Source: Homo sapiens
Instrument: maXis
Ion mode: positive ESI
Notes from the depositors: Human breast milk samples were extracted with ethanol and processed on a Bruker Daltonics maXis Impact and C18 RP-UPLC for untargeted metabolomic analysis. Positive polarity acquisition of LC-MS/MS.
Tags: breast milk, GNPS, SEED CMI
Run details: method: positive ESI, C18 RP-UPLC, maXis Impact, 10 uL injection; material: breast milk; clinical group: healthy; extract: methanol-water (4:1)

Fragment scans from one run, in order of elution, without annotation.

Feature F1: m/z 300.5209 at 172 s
```
84.0781(13),
99.0451(7),
115.9516(8),
129.1044(7),
130.0859(10),
131.0032(9),
138.0522(10),
138.0699(7),
148.1132(9),
155.0799(21),
164.9838(8),
169.1320(20),
171.0264(8),
197.1024(100),
198.1060(23),
199.1059(7),
207.1486(7),
214.1304(26),
233.1613(7),
247.0802(12),
258.9182(8),
285.2025(12)
```

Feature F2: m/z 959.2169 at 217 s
```
147.0748(2),
171.1117(4),
183.1472(19),
184.1487(2),
189.1244(6),
211.1440(35),
212.1487(3),
286.1755(100),
287.1791(15),
288.1812(7),
302.1766(2),
383.2340(2),
385.2436(8),
734.8514(2),
794.6826(2),
858.3950(6),
858.6514(3),
858.9078(5),
859.4150(3),
887.6879(2),
887.9153(2),
888.6926(2)
```

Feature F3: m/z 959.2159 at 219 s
```
86.0973(5),
183.1495(25),
197.1287(6),
211.1447(25),
263.1063(5),
286.1765(100),
287.1827(11),
328.1143(5),
337.0922(6),
385.2474(7),
512.7952(5),
596.3636(5),
612.3359(5),
654.9729(6),
666.6267(5),
683.3024(5),
763.0716(5),
809.8982(5),
825.6157(5),
826.3544(6),
830.6155(5),
863.6840(5)
```

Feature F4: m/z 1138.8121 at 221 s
```
158.9675(6),
183.1488(38),
189.1238(8),
211.1413(24),
262.1715(8),
270.1479(7),
286.1770(100),
287.1870(17),
385.2461(9),
644.0106(10),
826.1586(6),
892.6119(5),
918.0820(7),
975.1846(5),
1002.4740(6),
1007.4028(6),
1010.0055(6),
1010.2100(6),
1014.7207(6),
1015.0258(6),
1038.9850(6),
1138.8025(22)
```

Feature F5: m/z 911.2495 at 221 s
```
86.0980(6),
120.0809(13),
143.1183(3),
183.1486(26),
189.1251(9),
197.1276(3),
201.0877(5),
211.1426(24),
220.1137(4),
233.1639(29),
234.1632(3),
240.1310(3),
258.1490(3),
259.0917(3),
261.1626(11),
286.1763(100),
286.2313(3),
287.1802(19),
332.1950(4),
447.8084(3),
477.1938(3),
789.4255(3)
```

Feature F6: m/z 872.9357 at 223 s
```
86.0969(5),
157.1327(46),
183.1493(47),
185.1297(22),
187.1451(6),
189.1217(14),
211.1445(27),
227.0683(7),
240.1311(7),
244.0941(27),
254.1616(8),
270.1443(4),
286.1780(100),
287.1815(12),
313.1909(5),
428.2183(7),
521.7870(6),
664.3440(5),
735.4094(5),
758.3408(5),
858.9158(6),
859.0181(5)
```

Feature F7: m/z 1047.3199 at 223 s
```
157.1367(5),
169.1351(7),
183.1504(15),
211.1413(23),
286.1781(100),
287.1787(27),
288.1712(8),
772.4261(5),
828.9381(5),
877.9468(5),
878.4686(6),
903.4016(5),
910.0444(5),
924.2513(6),
935.0375(6),
940.6418(9),
966.6452(5),
990.0945(11),
990.3044(6),
1007.5373(6),
1042.5220(6),
1047.3292(9)
```

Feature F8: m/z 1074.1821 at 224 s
```
86.0966(6),
133.0631(4),
183.1496(25),
189.1252(7),
211.1433(18),
286.1769(100),
287.1846(16),
288.1877(6),
346.1290(4),
385.2458(4),
643.9979(5),
874.3950(4),
902.7249(4),
904.3699(4),
916.7851(4),
940.1002(6),
940.4520(4),
978.0962(4),
978.8124(4),
979.1286(8),
1021.5014(4),
1029.5708(4)
```

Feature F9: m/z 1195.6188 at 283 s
```
169.0985(28),
183.1470(42),
198.1224(34),
211.1452(39),
217.1345(26),
226.1193(100),
268.1675(44),
282.1798(27),
340.1629(37),
367.2374(45),
410.2409(40),
437.2198(34),
465.2109(27),
473.2375(43),
474.2361(29),
1037.5392(26),
1038.0310(29),
1135.6088(30),
1136.1072(43),
1136.6115(46),
1137.1136(28),
1192.1682(25)
```

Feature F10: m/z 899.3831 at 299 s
```
183.1497(58),
198.1241(18),
204.0873(14),
211.1436(35),
217.1335(14),
226.1191(100),
226.1524(15),
227.1249(15),
244.1648(37),
245.1271(14),
323.1692(29),
327.1651(24),
339.2056(16),
421.2814(14),
440.2509(22),
469.2730(21),
484.7794(16),
507.2232(20),
508.2247(16),
511.2861(24),
640.3649(15),
687.3853(30)
```

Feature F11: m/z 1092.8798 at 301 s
```
136.0734(13),
169.1353(13),
183.1486(55),
198.1236(19),
211.1441(24),
217.1344(15),
226.1173(100),
226.1551(24),
261.1243(16),
268.1639(29),
323.1717(21),
340.1614(15),
436.2578(20),
445.2364(14),
454.2468(17),
465.2170(13),
473.2363(15),
566.3281(16),
578.2881(17),
624.3737(17),
697.3757(19),
862.4698(14)
```

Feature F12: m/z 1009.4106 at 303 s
```
120.0798(23),
136.0721(24),
169.1332(20),
183.1463(45),
184.1577(19),
198.1254(32),
211.1451(40),
226.1192(100),
227.1186(24),
240.0943(15),
245.1328(15),
323.1773(20),
339.2044(21),
341.1773(17),
342.1854(19),
354.1740(18),
436.2524(23),
440.2472(20),
480.3214(15),
566.3239(19),
624.3674(20),
675.3412(15)
```

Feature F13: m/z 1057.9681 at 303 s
```
110.0739(21),
183.1483(82),
198.1250(19),
211.1451(35),
217.1331(27),
226.1184(100),
226.1518(26),
252.1055(23),
339.1971(15),
354.1786(17),
356.1961(15),
436.2578(34),
440.2502(14),
448.2284(17),
453.2471(19),
470.2501(14),
473.2437(15),
507.2211(14),
511.2876(33),
598.3079(16),
599.3042(16),
946.5255(15)
```

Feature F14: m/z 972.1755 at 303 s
```
115.0887(33),
183.1469(63),
198.1282(20),
200.1080(21),
211.1423(39),
212.0998(15),
217.1349(29),
226.1173(100),
252.1080(17),
323.1710(18),
325.1824(20),
327.1649(24),
354.1778(17),
436.2486(16),
453.2413(21),
493.2746(14),
565.3017(19),
596.3723(15),
624.3665(16),
663.3625(16),
697.3697(14),
862.4703(14)
```

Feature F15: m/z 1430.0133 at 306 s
```
101.0716(21),
129.1012(24),
183.1486(56),
211.1426(40),
226.1204(100),
226.1564(31),
227.1208(25),
309.1602(21),
323.1750(23),
327.1646(35),
339.2018(34),
436.2553(85),
437.2635(28),
440.2485(27),
470.2419(21),
511.2859(45),
598.2953(25),
624.3672(50),
640.3759(31),
640.8820(23),
946.5423(22),
1190.6749(30)
```

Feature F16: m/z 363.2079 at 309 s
```
116.9919(4),
165.0134(6),
183.0699(12),
186.0145(5),
188.9180(6),
198.9830(3),
201.0817(26),
202.0834(4),
203.1163(3),
204.9422(3),
218.0560(4),
218.8750(4),
219.0905(20),
220.0956(4),
237.0696(3),
237.1011(100),
237.9473(4),
238.1012(23),
255.1111(15),
261.1220(4),
317.9351(4),
363.2072(4)
```

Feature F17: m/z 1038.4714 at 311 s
```
169.1334(17),
183.1490(75),
198.1227(26),
211.1486(52),
217.1318(20),
226.1192(100),
227.1031(20),
257.1292(21),
323.1697(25),
325.2248(17),
327.1666(17),
399.2230(17),
410.2430(19),
436.2568(23),
440.2502(18),
453.2479(24),
480.3091(17),
507.2267(16),
515.7703(20),
572.3192(18),
578.2855(16),
677.3931(28)
```

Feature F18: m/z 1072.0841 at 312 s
```
86.0962(20),
110.0720(21),
183.1487(79),
184.1503(19),
211.1429(57),
226.1194(100),
309.1555(21),
323.1718(52),
327.1614(29),
354.1709(21),
408.2635(21),
436.2552(36),
437.2551(22),
511.2867(23),
533.3100(21),
598.3051(20),
624.3746(24),
640.3724(19),
663.4157(19),
753.4497(20),
862.4739(30),
905.4933(18)
```

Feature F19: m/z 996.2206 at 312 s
```
169.1332(18),
183.1481(59),
197.1258(15),
198.1227(20),
211.1450(47),
217.1395(18),
226.1179(100),
226.1572(23),
268.1288(21),
286.1389(36),
323.1736(26),
339.2016(21),
354.1783(30),
381.2112(27),
399.2257(26),
436.2535(33),
453.2468(22),
507.2204(15),
511.2878(19),
598.2985(16),
624.3694(32),
862.4797(15)
```

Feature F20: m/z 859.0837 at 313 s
```
101.0686(12),
115.0874(16),
183.1481(34),
198.1220(11),
211.1436(27),
226.1175(100),
227.1242(12),
228.1293(13),
286.1351(27),
310.2003(13),
323.1723(42),
331.6834(11),
354.1706(21),
372.1464(12),
396.2254(14),
415.2523(16),
436.2567(12),
440.2507(17),
470.2418(23),
507.2297(16),
533.3167(14),
640.3729(15)
```

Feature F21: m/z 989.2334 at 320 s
```
110.0715(18),
183.1480(38),
197.1277(13),
198.1247(25),
211.1439(51),
226.1171(100),
227.1169(19),
309.1578(14),
318.1464(13),
323.1813(13),
326.1754(14),
339.2024(12),
340.1561(14),
354.1819(15),
355.1748(13),
438.3060(12),
453.2411(14),
507.2364(14),
519.3020(14),
624.3751(13),
753.4460(14),
946.5240(18)
```

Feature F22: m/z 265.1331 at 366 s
```
97.0306(2),
110.9734(4),
123.0093(5),
147.0394(3),
161.0060(2),
165.0414(3),
180.1119(3),
211.1003(29),
212.1031(3),
227.0641(2),
229.0764(3),
229.1103(51),
230.1147(9),
247.1213(86),
247.1841(3),
247.2281(2),
248.1246(10),
265.1318(100)
```

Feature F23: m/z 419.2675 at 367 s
```
211.0553(1),
211.1010(14),
212.1022(1),
229.1119(20),
230.1158(2),
247.1220(57),
248.1280(7),
249.1194(1),
265.1326(100),
266.1362(9),
267.1359(4),
283.1443(12),
284.1466(1),
341.1359(1),
401.2614(2)
```

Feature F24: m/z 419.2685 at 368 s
```
136.9254(3),
139.0191(3),
178.9988(5),
202.9853(5),
211.1020(12),
218.9874(3),
229.1124(21),
238.8926(3),
243.0597(4),
247.0904(3),
247.1217(73),
255.8582(3),
256.9595(3),
265.1341(100),
266.1339(10),
283.1402(11),
319.1338(3),
325.2192(3),
374.0373(3),
375.2425(3),
383.2436(4),
400.0569(3)
```

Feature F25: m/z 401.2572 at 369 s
```
119.9826(7),
163.0733(8),
169.0588(6),
170.9903(9),
172.8644(8),
173.0143(7),
191.0578(8),
211.1026(15),
229.1068(16),
231.1054(7),
232.0634(6),
247.1223(60),
248.0853(7),
248.1267(11),
249.1543(7),
265.0986(8),
265.1320(100),
283.1423(10),
309.9938(6),
314.8266(7),
377.0737(6),
381.0759(9)
```

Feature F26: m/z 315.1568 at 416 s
```
98.9960(3),
146.9719(3),
150.9372(3),
178.9736(5),
179.0585(3),
202.0315(3),
219.0787(3),
239.1319(8),
253.0852(4),
255.1036(4),
257.1435(34),
258.1457(4),
266.1406(3),
270.1014(3),
273.1112(4),
275.1529(100),
276.1574(11),
291.1317(4),
293.1638(50),
294.1645(8),
298.1632(5),
313.1764(3)
```

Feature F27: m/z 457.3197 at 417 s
```
223.1584(1),
239.1323(15),
240.1346(1),
257.1420(21),
258.1440(2),
275.1530(100),
276.1562(12),
277.1566(3),
277.1848(5),
293.1640(40),
294.1672(8),
311.1743(7)
```

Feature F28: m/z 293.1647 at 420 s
```
145.0975(5),
147.0403(5),
147.0802(5),
150.0016(7),
157.0157(5),
163.1115(5),
167.0190(6),
175.0713(5),
239.1305(34),
240.9411(6),
245.1073(7),
249.2472(5),
257.1407(52),
258.1454(20),
272.8455(5),
275.1545(100),
275.2165(5),
276.1631(18),
277.1505(7),
277.1859(11),
293.1631(78)
```

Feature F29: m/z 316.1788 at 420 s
```
105.0330(7),
116.9027(5),
137.0118(5),
139.9998(5),
141.0277(5),
149.0617(23),
169.1449(6),
180.9917(5),
182.1487(5),
221.1388(5),
228.9973(5),
237.1369(8),
239.1288(16),
257.1431(38),
258.1399(8),
275.1545(100),
276.1542(12),
280.1460(6),
293.1632(59),
297.1628(5),
300.2632(6),
311.1783(11)
```

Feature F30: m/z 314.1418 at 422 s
```
105.0325(9),
109.1021(5),
133.0329(6),
138.9947(6),
140.0708(6),
147.1212(5),
149.0543(7),
150.0620(5),
179.0267(5),
219.0623(9),
221.0536(6),
239.1313(6),
245.0732(5),
252.0914(6),
257.1407(16),
267.0868(8),
271.1010(9),
275.1525(100),
276.1566(8),
291.1260(9),
293.1620(38),
311.1708(7)
```

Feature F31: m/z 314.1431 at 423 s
```
134.0723(6),
144.9936(9),
149.0581(7),
157.0168(7),
170.9948(6),
174.9825(6),
196.0127(7),
213.0186(6),
235.0428(7),
239.1306(20),
257.1440(11),
261.8071(6),
271.0989(7),
275.1519(100),
275.2079(7),
276.1549(13),
291.1291(10),
293.1602(28),
294.1652(9),
298.1695(10),
311.1792(10),
314.1467(6)
```

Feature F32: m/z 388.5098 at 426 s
```
112.9900(6),
199.0827(6),
225.0501(10),
245.0978(11),
245.1573(6),
267.1652(32),
275.1567(6),
281.0583(6),
282.9715(5),
285.1764(35),
287.1847(7),
303.1848(100),
303.3556(6),
303.8466(5),
304.1839(14),
307.1932(11),
321.1994(22),
322.1965(7),
325.2210(5),
339.2000(9),
341.2362(6),
345.2321(7)
```

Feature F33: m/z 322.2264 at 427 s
```
95.0837(6),
97.0913(5),
109.1008(12),
112.0272(10),
112.0486(6),
112.9902(10),
121.0083(6),
121.0322(7),
131.0008(19),
149.0118(49),
153.0068(6),
167.0224(48),
185.0322(7),
207.0866(6),
211.2045(9),
223.0490(52),
267.1613(21),
268.1666(8),
285.1736(30),
303.1851(100),
304.1886(13),
307.1791(8)
```

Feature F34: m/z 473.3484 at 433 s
```
89.0606(8),
112.0259(15),
131.0002(36),
149.0126(40),
167.0226(32),
185.0344(14),
211.2056(14),
217.1288(49),
223.0494(90),
224.0511(19),
226.1333(14),
267.1607(40),
285.1752(51),
285.2399(18),
286.1713(7),
303.1863(100),
303.2287(8),
304.1895(23),
321.1967(21),
322.2304(25),
359.2115(75),
377.2200(25)
```

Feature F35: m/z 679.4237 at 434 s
```
184.0722(12),
267.1633(19),
268.1709(7),
285.1723(33),
303.1832(100),
304.1827(29),
317.1804(6),
321.1964(19),
322.1953(6),
325.2346(10),
341.1973(44),
342.2083(12),
359.2119(49),
360.2181(17),
375.2525(73),
376.2533(18),
377.2184(6),
551.4051(10),
569.4095(35),
570.4042(6),
587.4255(11),
622.0155(7)
```

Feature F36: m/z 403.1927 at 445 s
```
104.9990(6),
115.9605(5),
148.9897(6),
234.0933(7),
247.9398(5),
266.2675(5),
275.1546(7),
292.1711(5),
293.1809(23),
294.1768(9),
299.9324(5),
311.1915(100),
311.9427(6),
312.1922(10),
313.1933(5),
315.1643(6),
317.1977(6),
329.1986(91),
330.1946(8),
337.1994(5),
367.2086(7),
368.2094(6)
```

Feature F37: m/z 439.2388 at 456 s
```
143.9428(5),
147.0459(4),
194.0534(5),
201.1216(5),
232.9716(4),
237.9335(5),
263.0400(4),
319.1965(32),
320.2002(13),
321.2015(4),
327.1354(6),
337.2057(100),
338.2131(21),
339.2020(9),
343.2014(5),
355.2133(25),
356.2141(6),
366.9882(4),
376.2809(4),
399.7949(5),
400.7782(5),
419.1742(4)
```

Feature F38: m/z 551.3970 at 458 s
```
95.0861(9),
130.9997(16),
149.0138(9),
167.0240(18),
197.1190(61),
206.1227(20),
243.1408(19),
263.2308(5),
264.2380(7),
319.1955(24),
320.1972(15),
325.2339(5),
335.1679(6),
337.2045(100),
337.2717(9),
338.2087(15),
339.2256(6),
355.2133(24),
374.2567(70),
374.7619(27),
375.2620(10),
393.2298(19)
```

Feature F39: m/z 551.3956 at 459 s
```
95.0851(13),
112.0281(20),
131.0024(18),
149.0134(18),
150.0179(7),
153.1253(10),
167.0244(40),
175.1478(8),
197.1187(35),
206.1223(28),
243.1402(7),
263.2369(14),
319.1961(46),
320.1948(14),
337.2055(100),
337.2734(18),
338.2084(27),
355.2184(21),
374.2549(65),
374.7549(26),
375.7577(9),
394.2336(11)
```

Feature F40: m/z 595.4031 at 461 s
```
301.2017(4),
317.1794(74),
318.1823(17),
319.1870(1),
319.2031(2),
335.1896(100),
336.1921(18),
337.1955(2),
353.2079(2),
358.2061(1)
```

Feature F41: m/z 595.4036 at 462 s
```
301.1998(3),
317.1791(84),
318.1826(17),
319.1786(2),
319.2076(2),
335.1904(100),
336.1920(20),
337.1949(2),
353.1981(3)
```

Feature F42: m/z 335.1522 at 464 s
```
131.0012(21),
140.9853(22),
142.9990(17),
146.9950(17),
156.9815(12),
157.0139(13),
164.9932(20),
170.9967(14),
172.9900(19),
174.9897(36),
184.0055(11),
185.0089(17),
187.0090(12),
189.0036(24),
191.0025(14),
197.0054(12),
213.0374(12),
225.0445(12),
234.0944(14),
317.1801(100),
318.1802(38),
333.1514(19)
```

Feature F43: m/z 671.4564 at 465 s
```
217.0939(4),
235.0017(4),
238.9415(5),
260.0508(4),
316.6865(4),
317.1796(100),
318.1884(11),
319.1955(17),
320.1953(4),
323.1986(4),
335.1895(97),
336.1919(27),
337.2037(54),
338.2051(6),
353.2067(6),
355.2190(17),
358.2009(9),
359.1621(4),
377.2630(4),
393.2265(6),
477.2678(4),
671.4535(8)
```

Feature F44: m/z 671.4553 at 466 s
```
166.9836(5),
245.0268(6),
267.0879(6),
317.1787(57),
317.2495(5),
318.1797(8),
319.2005(7),
320.1868(5),
325.2163(5),
333.1496(6),
335.1907(100),
335.2353(7),
336.1902(8),
337.2069(44),
338.2167(6),
339.2169(7),
355.2131(16),
393.2316(7),
649.9747(5),
668.4140(5),
669.3284(8),
669.4028(5)
```

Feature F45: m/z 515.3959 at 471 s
```
112.0264(23),
123.1206(7),
131.0026(15),
149.0099(21),
167.0208(28),
212.1371(11),
223.0478(100),
224.0489(8),
228.9486(6),
231.1449(41),
241.0703(9),
295.1972(7),
313.2044(10),
314.2059(9),
331.2190(55),
332.2204(9),
349.2284(22),
350.2562(29),
351.2669(8),
387.2405(21),
388.2388(7),
405.2488(11)
```

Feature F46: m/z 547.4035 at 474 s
```
91.0566(2),
184.0738(3),
200.0089(2),
209.1643(2),
293.1786(20),
295.2759(2),
311.1897(100),
311.2517(2),
311.2794(2),
312.1924(12),
313.1970(5),
322.2762(2),
328.1703(2),
329.2000(81),
330.2011(13),
331.2159(2),
365.1230(2),
397.0801(2),
430.3190(2),
447.7915(2),
457.1227(2),
512.3197(2)
```

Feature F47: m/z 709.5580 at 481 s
```
114.0533(1),
121.1039(2),
140.0817(1),
184.0748(2),
204.9551(1),
339.2931(1),
343.1933(6),
350.2141(2),
351.2595(3),
353.2657(100),
354.2710(19),
355.2723(3),
357.1729(2),
361.2064(6),
376.2688(1),
379.2822(83),
380.2850(20),
381.2817(3),
409.2312(1),
411.3111(1),
417.8282(2),
580.4785(1)
```

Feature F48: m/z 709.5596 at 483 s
```
126.0581(2),
184.0753(3),
188.9432(3),
214.0415(1),
224.9751(1),
325.2084(1),
337.1609(2),
337.2072(2),
349.2138(2),
351.2514(3),
353.2669(100),
354.2707(19),
355.2671(2),
361.2075(2),
364.3457(2),
365.1170(2),
377.2804(1),
379.2825(95),
380.2840(20),
381.2884(2),
405.7852(2),
707.3508(2)
```

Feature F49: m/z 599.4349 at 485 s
```
303.2164(1),
319.1957(20),
320.1993(6),
321.2329(2),
337.2055(100),
338.2102(18),
339.2088(2),
355.2176(16),
356.2192(5),
360.2173(1)
```

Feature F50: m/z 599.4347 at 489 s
```
184.0695(1),
319.1925(26),
320.1958(4),
321.2251(2),
332.7016(1),
337.2054(100),
338.2089(15),
339.2386(2),
355.2156(21),
356.2199(6),
357.2143(1),
420.2808(1)
```

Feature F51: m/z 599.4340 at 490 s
```
303.2145(1),
319.1960(32),
320.1999(3),
321.2296(3),
322.2263(1),
337.2068(100),
338.2095(24),
339.2131(2),
339.2440(3),
355.2172(27),
356.2221(4)
```

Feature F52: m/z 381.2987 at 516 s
```
130.9977(23),
132.9951(21),
140.9877(22),
142.9997(53),
149.0101(32),
157.0210(33),
161.0109(27),
165.0214(21),
167.0353(47),
170.9943(51),
171.0343(30),
172.9907(19),
173.0271(20),
174.9907(100),
181.0522(19),
185.0097(89),
187.0099(22),
189.0080(74),
195.0678(28),
199.0293(55),
201.0203(23),
203.0202(37)
```

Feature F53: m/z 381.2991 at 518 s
```
130.9985(27),
134.9946(13),
140.9881(15),
144.9940(14),
145.0154(17),
149.0120(23),
153.0226(23),
156.9759(15),
170.9935(30),
171.9972(16),
174.9906(45),
181.0523(17),
185.0109(36),
187.0037(22),
189.0053(100),
191.0065(16),
195.0729(14),
199.0324(22),
199.0611(15),
201.0273(15),
203.0221(47),
209.0851(20)
```

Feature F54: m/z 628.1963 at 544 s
```
167.0523(15),
207.0291(14),
223.0650(33),
224.0663(11),
225.0490(27),
226.0470(8),
267.0019(11),
268.9825(10),
281.0549(17),
285.0092(43),
286.0103(12),
299.0629(40),
300.0656(17),
303.0219(12),
355.0729(100),
356.0701(29),
357.0660(13),
359.0330(24),
360.0319(13),
371.1009(30),
373.0814(11),
374.0818(10)
```

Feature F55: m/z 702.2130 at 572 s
```
167.0556(13),
184.0733(68),
223.0635(40),
224.0662(9),
225.0456(23),
267.0045(7),
268.9864(8),
281.0511(12),
285.0128(30),
299.0616(64),
300.0633(11),
341.0144(13),
355.0706(100),
356.0694(19),
357.0690(14),
359.0296(45),
360.0311(12),
371.1045(20),
372.0974(11),
373.0887(11),
429.0861(11),
698.9531(8)
```

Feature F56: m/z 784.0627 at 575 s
```
99.0791(1),
115.0773(2),
175.1337(2),
184.0740(100),
185.0741(4),
186.1222(3),
233.1760(2),
331.2094(2),
337.2744(2),
389.2519(4),
447.2882(4),
448.3033(2),
505.3273(3),
563.3814(3),
564.3871(2),
603.5363(2),
621.4203(2),
679.4905(1),
680.4709(2),
732.5416(1),
737.5056(3),
738.5024(3)
```

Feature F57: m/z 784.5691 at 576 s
```
124.9990(4),
157.1230(2),
175.1290(2),
184.0743(100),
185.0703(2),
233.1698(3),
313.1912(2),
389.2523(3),
447.2922(5),
505.3299(3),
545.3641(2),
563.3810(2),
564.3795(1),
600.5049(1),
603.5329(7),
617.5009(1),
619.4009(1),
621.4154(3),
622.4289(3),
679.4600(5),
737.5064(5),
782.5786(2)
```

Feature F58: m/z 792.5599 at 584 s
```
91.0533(8),
109.0997(7),
115.0774(11),
117.0915(7),
119.0887(7),
147.1154(7),
173.1295(7),
175.1346(10),
184.0749(37),
185.0785(25),
201.1376(7),
267.2634(9),
285.1926(7),
341.3092(10),
359.0521(7),
385.2667(9),
604.5386(14),
605.5500(8),
606.5462(10),
651.5356(100),
652.5339(37),
653.5491(7)
```

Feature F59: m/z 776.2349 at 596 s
```
167.0552(13),
223.0647(23),
224.0667(16),
225.0425(13),
239.0945(7),
281.0500(10),
285.0110(18),
299.0629(74),
300.0672(16),
355.0702(100),
356.0705(31),
357.0716(18),
359.0285(42),
360.0251(9),
361.0284(9),
371.1006(44),
372.1003(15),
373.0882(8),
415.0428(7),
429.0877(26),
430.0902(11),
445.1187(17)
```

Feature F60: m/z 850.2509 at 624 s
```
167.0590(13),
223.0644(35),
225.0439(11),
281.0529(13),
285.0096(28),
286.0086(9),
297.0826(9),
299.0598(47),
300.0639(19),
301.0674(9),
355.0720(100),
356.0676(23),
357.0720(24),
359.0287(31),
360.0337(16),
361.0367(12),
371.1015(27),
372.1005(16),
373.0817(13),
429.0888(18),
430.0906(14),
445.1193(9)
```
